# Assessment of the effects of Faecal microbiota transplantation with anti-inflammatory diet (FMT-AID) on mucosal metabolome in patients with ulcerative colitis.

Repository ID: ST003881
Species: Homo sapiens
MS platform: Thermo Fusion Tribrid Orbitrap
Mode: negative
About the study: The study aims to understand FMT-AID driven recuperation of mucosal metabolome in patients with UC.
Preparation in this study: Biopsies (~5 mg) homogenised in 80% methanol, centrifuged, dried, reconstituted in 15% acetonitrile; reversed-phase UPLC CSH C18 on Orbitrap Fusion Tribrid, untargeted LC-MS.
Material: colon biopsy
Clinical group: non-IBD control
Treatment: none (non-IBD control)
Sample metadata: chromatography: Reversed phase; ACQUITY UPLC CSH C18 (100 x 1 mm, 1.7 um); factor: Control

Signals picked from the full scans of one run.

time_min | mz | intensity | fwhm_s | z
3.45 | 339.993 | 2.1e4 | 120 | -
3.45 | 365.884 | 1.9e4 | 82 | -
3.45 | 213.889 | 1.9e4 | 37 | -
3.45 | 157.863 | 1.8e4 | 30 | -
3.45 | 237.908 | 1.8e4 | 82 | -
3.48 | 225.897 | 2.2e5 | 89 | -
3.48 | 255.822 | 1.3e5 | 37 | -
3.48 | 215.869 | 1.3e5 | 28 | -
3.48 | 257.819 | 1.2e5 | 33 | -
3.48 | 258.916 | 1.2e5 | 85 | -
3.48 | 132.868 | 1.1e5 | 47 | -
3.48 | 197.902 | 8.5e4 | 89 | -
3.48 | 217.866 | 7.8e4 | 30 | -
3.48 | 197.808 | 5.9e4 | 28 | -
3.48 | 103.920 | 5.4e4 | 105 | -
3.48 | 187.861 | 5.1e4 | 42 | -
3.48 | 221.843 | 4.8e4 | 38 | -
3.48 | 259.816 | 4.2e4 | 31 | -
3.48 | 252.917 | 3.6e4 | 92 | -
3.48 | 290.854 | 3.1e4 | 61 | -
3.48 | 164.836 | 3.0e4 | 42 | -
3.48 | 325.863 | 2.8e4 | 50 | -
3.48 | 422.088 | 2.6e4 | 66 | -
3.48 | 375.879 | 2.6e4 | 44 | -
3.48 | 375.844 | 2.4e4 | 78 | -
3.48 | 219.931 | 2.2e4 | 90 | -
3.48 | 329.839 | 1.9e4 | 83 | -
3.48 | 218.982 | 1.8e4 | 110 | -
3.48 | 201.088 | 1.7e4 | 10 | -
3.48 | 185.875 | 1.7e4 | 23 | -
3.51 | 285.909 | 2.1e5 | 89 | -
3.51 | 303.914 | 9.8e4 | 87 | -
3.51 | 307.856 | 8.1e4 | 85 | -
3.51 | 219.846 | 7.2e4 | 37 | -
3.51 | 205.840 | 6.8e4 | 26 | -
3.51 | 163.897 | 5.3e4 | 87 | -
3.51 | 335.891 | 5.2e4 | 87 | -
3.51 | 198.936 | 4.7e4 | 89 | -
3.51 | 135.902 | 4.5e4 | 97 | -
3.51 | 179.936 | 3.9e4 | 89 | -
3.51 | 128.960 | 3.8e4 | 106 | -
3.51 | 207.919 | 3.6e4 | 73 | -
3.51 | 299.919 | 2.9e4 | 87 | -
3.51 | 288.858 | 2.8e4 | 38 | -
3.51 | 182.897 | 2.8e4 | 54 | -
3.51 | 210.880 | 2.7e4 | 35 | -
3.51 | 420.842 | 2.5e4 | 83 | -
3.51 | 459.174 | 2.4e4 | 18 | -
3.51 | 309.857 | 2.2e4 | 87 | -
3.51 | 304.068 | 2.2e4 | 42 | -
3.51 | 190.888 | 2.1e4 | 105 | -
3.51 | 187.874 | 1.9e4 | 28 | -
3.51 | 351.891 | 1.8e4 | 54 | -
3.51 | 254.927 | 1.8e4 | 59 | -
3.51 | 283.930 | 1.7e4 | 85 | -
3.54 | 278.829 | 7.9e4 | 37 | -
3.54 | 180.973 | 6.9e4 | 99 | -
3.54 | 207.837 | 6.6e4 | 26 | -
3.54 | 227.894 | 6.3e4 | 87 | -
3.54 | 326.904 | 6.2e4 | 54 | -
3.54 | 89.026 | 5.1e4 | 26 | -
3.54 | 164.927 | 5.1e4 | 108 | -
3.54 | 178.880 | 5.0e4 | 38 | -
3.54 | 184.916 | 4.7e4 | 111 | -
3.54 | 157.872 | 4.6e4 | 40 | -
3.54 | 178.978 | 4.1e4 | 96 | -
3.54 | 288.120 | 2.9e4 | 12 | -
3.54 | 220.814 | 2.5e4 | 24 | -
3.54 | 232.932 | 2.2e4 | 112 | -
3.54 | 159.869 | 1.9e4 | 42 | -
3.54 | 275.906 | 1.9e4 | 80 | -
3.54 | 240.871 | 1.9e4 | 40 | -
3.54 | 424.819 | 1.8e4 | 56 | -
3.57 | 102.957 | 1.1e5 | 115 | -
3.57 | 242.944 | 9.2e4 | 89 | -
3.57 | 180.900 | 9.1e4 | 89 | -
3.57 | 102.949 | 8.1e4 | 85 | -
3.57 | 371.902 | 6.2e4 | 82 | -
3.57 | 146.923 | 4.0e4 | 90 | -
3.57 | 170.871 | 3.5e4 | 40 | -
3.57 | 194.924 | 3.4e4 | 89 | -
3.57 | 230.843 | 3.3e4 | 26 | -
3.57 | 120.067 | 3.0e4 | 168 | -
3.57 | 394.891 | 2.9e4 | 42 | -
3.57 | 142.996 | 2.6e4 | 105 | -
3.57 | 113.989 | 2.6e4 | 103 | -
3.57 | 328.904 | 2.2e4 | 49 | -
3.57 | 142.953 | 1.9e4 | 38 | -
3.57 | 263.853 | 1.8e4 | 26 | -
3.57 | 148.939 | 1.7e4 | 83 | -
3.57 | 426.023 | 1.7e4 | 92 | -
3.60 | 184.986 | 3.0e5 | 122 | 1
3.60 | 148.062 | 2.3e5 | 465 | 1
3.60 | 155.874 | 1.5e5 | 42 | -
3.60 | 158.978 | 1.3e5 | 94 | 1
3.60 | 162.839 | 1.1e5 | 40 | -
3.60 | 160.842 | 1.1e5 | 42 | -
3.60 | 183.848 | 1.1e5 | 38 | -
3.60 | 248.961 | 7.3e4 | 49 | -
3.60 | 89.026 | 7.3e4 | 99 | -
3.60 | 123.009 | 6.9e4 | 166 | -
3.60 | 228.846 | 5.3e4 | 26 | -
3.60 | 195.811 | 4.7e4 | 31 | -
3.60 | 194.067 | 4.6e4 | 140 | -
3.60 | 307.891 | 4.6e4 | 57 | -
3.60 | 238.875 | 4.5e4 | 37 | -
3.60 | 104.954 | 3.7e4 | 103 | -
3.60 | 189.858 | 3.6e4 | 42 | -
3.60 | 188.933 | 3.6e4 | 85 | -
3.60 | 193.877 | 2.6e4 | 40 | -
3.60 | 236.927 | 2.3e4 | 89 | -
3.60 | 218.817 | 2.3e4 | 26 | -
3.60 | 172.868 | 2.3e4 | 40 | -
3.60 | 197.890 | 1.9e4 | 44 | -
3.60 | 391.901 | 1.7e4 | 87 | -
3.60 | 126.881 | 1.7e4 | 40 | -
3.63 | 185.845 | 6.1e4 | 38 | -
3.63 | 280.826 | 5.4e4 | 37 | -
3.63 | 206.968 | 4.5e4 | 61 | -
3.63 | 360.971 | 3.6e4 | 103 | -
3.63 | 210.867 | 3.3e4 | 40 | -
3.63 | 316.948 | 3.2e4 | 47 | -
3.63 | 402.012 | 3.2e4 | 105 | -
3.63 | 231.871 | 2.9e4 | 47 | -
3.63 | 242.852 | 2.8e4 | 38 | -
3.63 | 159.894 | 2.7e4 | 108 | -
3.63 | 277.877 | 2.6e4 | 47 | -
3.63 | 156.895 | 2.5e4 | 101 | -
3.63 | 315.834 | 2.5e4 | 50 | -
3.63 | 157.871 | 2.3e4 | 33 | -
3.63 | 180.879 | 2.0e4 | 37 | -
3.63 | 317.831 | 1.8e4 | 82 | -
3.66 | 136.910 | 4.0e4 | 89 | -
3.66 | 160.893 | 3.1e4 | 103 | -
3.66 | 260.917 | 2.6e4 | 87 | -
3.66 | 240.903 | 1.8e4 | 82 | -
3.66 | 286.057 | 1.8e4 | 26 | -
3.66 | 220.909 | 1.7e4 | 40 | -
3.66 | 127.040 | 1.7e4 | 28 | -
3.69 | 145.051 | 3.1e5 | 10 | 1
3.69 | 213.038 | 3.4e4 | 7 | -
3.69 | 206.973 | 2.6e4 | 96 | -
3.69 | 257.914 | 2.5e4 | 89 | -
3.69 | 364.119 | 2.1e4 | 7 | -
3.71 | 134.047 | 1.8e5 | 12 | -
3.71 | 390.955 | 2.7e4 | 9 | -
3.71 | 206.855 | 2.6e4 | 37 | -
3.71 | 313.093 | 2.5e4 | 9 | -
3.71 | 143.935 | 1.9e4 | 94 | -
3.71 | 479.000 | 1.7e4 | 9 | -
3.71 | 392.952 | 1.7e4 | 7 | -
3.74 | 441.093 | 1.6e5 | 10 | 1
3.74 | 468.112 | 1.6e5 | 10 | -
3.74 | 283.903 | 1.2e5 | 85 | -
3.74 | 519.109 | 9.6e4 | 10 | 1
3.74 | 405.116 | 7.5e4 | 10 | -
3.74 | 142.914 | 6.9e4 | 47 | -
3.74 | 411.013 | 5.9e4 | 10 | -
3.74 | 464.099 | 5.6e4 | 10 | -
3.74 | 266.090 | 5.6e4 | 10 | -
3.74 | 378.098 | 5.5e4 | 10 | -
3.74 | 325.073 | 5.0e4 | 10 | -
3.74 | 259.130 | 3.3e4 | 26 | -
3.74 | 364.067 | 3.3e4 | 9 | -
3.74 | 356.122 | 3.1e4 | 9 | -
3.74 | 503.093 | 3.1e4 | 7 | -
3.74 | 523.052 | 3.0e4 | 10 | -
3.74 | 544.238 | 2.1e4 | 19 | -
3.74 | 550.039 | 2.1e4 | 9 | -
3.74 | 505.041 | 2.0e4 | 7 | -
3.74 | 160.976 | 1.8e4 | 87 | -
3.74 | 473.103 | 1.7e4 | 7 | -
3.77 | 173.926 | 1.7e5 | 92 | -
3.77 | 186.904 | 9.2e4 | 45 | -
3.77 | 406.081 | 6.8e4 | 10 | -
3.77 | 376.137 | 1.9e4 | 10 | -
3.77 | 144.943 | 1.8e4 | 83 | -
3.80 | 231.932 | 1.8e5 | 97 | -
3.80 | 129.936 | 1.4e5 | 92 | -
3.80 | 140.986 | 2.8e4 | 110 | -
3.80 | 359.158 | 2.5e4 | 16 | -
3.80 | 482.032 | 2.4e4 | 24 | -
3.80 | 444.034 | 2.3e4 | 21 | -
3.80 | 248.904 | 1.9e4 | 40 | -
3.80 | 154.975 | 1.7e4 | 192 | -
3.83 | 237.088 | 1.2e5 | 14 | 1
3.83 | 304.035 | 9.3e4 | 16 | -
3.83 | 609.077 | 4.3e4 | 16 | -
3.83 | 176.875 | 2.6e4 | 49 | -
3.83 | 105.019 | 2.4e4 | 10 | -
3.83 | 400.257 | 2.1e4 | 45 | -
3.83 | 773.200 | 2.1e4 | 14 | -
3.83 | 175.959 | 1.7e4 | 90 | -
3.83 | 536.212 | 1.7e4 | 7 | -
3.86 | 414.044 | 1.4e5 | 21 | 1
3.86 | 369.022 | 6.5e4 | 23 | -
3.86 | 101.941 | 4.8e4 | 90 | -
3.86 | 404.015 | 3.9e4 | 21 | -
3.86 | 445.982 | 3.6e4 | 19 | -
3.86 | 307.034 | 3.3e4 | 23 | -
